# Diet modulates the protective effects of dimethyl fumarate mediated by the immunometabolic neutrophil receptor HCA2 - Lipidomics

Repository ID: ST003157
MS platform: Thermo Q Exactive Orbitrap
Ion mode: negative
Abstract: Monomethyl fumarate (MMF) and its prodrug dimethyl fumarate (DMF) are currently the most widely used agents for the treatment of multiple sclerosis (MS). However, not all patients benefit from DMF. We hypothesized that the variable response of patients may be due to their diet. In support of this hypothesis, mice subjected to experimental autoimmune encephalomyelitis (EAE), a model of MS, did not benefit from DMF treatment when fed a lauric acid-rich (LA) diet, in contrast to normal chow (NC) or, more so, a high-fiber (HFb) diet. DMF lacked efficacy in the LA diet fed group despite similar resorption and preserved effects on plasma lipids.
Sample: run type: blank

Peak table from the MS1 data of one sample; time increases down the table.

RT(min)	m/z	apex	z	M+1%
29.24	755.747	1.7e4	-	-
29.24	614.869	1.6e4	-	-
29.26	848.865	2.7e4	-	-
29.26	763.491	1.8e4	-	-
29.26	1279.086	1.7e4	-	-
29.28	566.901	2.3e4	-	-
29.28	1286.768	2.3e4	-	-
29.28	1206.771	2.1e4	-	-
29.28	453.905	1.8e4	-	-
29.28	497.168	1.8e4	-	-
29.30	1174.788	2.4e4	-	-
29.30	1364.792	2.3e4	-	-
29.30	735.460	1.8e4	-	-
29.35	579.873	2.3e4	-	-
29.35	691.452	2.3e4	-	-
29.35	1394.718	2.2e4	-	-
29.35	1202.781	2.1e4	-	-
29.35	936.344	2.0e4	-	-
29.35	685.865	2.0e4	-	-
29.35	1173.798	1.9e4	-	-
29.35	900.840	1.9e4	-	-
29.35	976.766	1.8e4	-	-
29.37	1032.812	2.8e4	-	-
29.37	790.521	2.8e4	-	-
29.37	750.462	2.7e4	-	-
29.37	1333.144	2.4e4	1	101
29.37	1422.752	2.4e4	-	-
29.37	311.202	2.2e4	-	-
29.37	923.822	2.1e4	-	-
29.37	430.067	2.1e4	-	-
29.37	566.130	2.0e4	-	-
29.37	662.382	1.9e4	-	-
29.37	812.603	1.9e4	-	-
29.37	872.804	1.7e4	-	-
29.37	595.860	1.7e4	-	-
29.37	702.105	1.6e4	-	-
29.40	740.848	2.4e4	-	-
29.40	695.402	2.4e4	-	-
29.40	1112.820	2.2e4	-	-
29.40	646.941	2.1e4	-	-
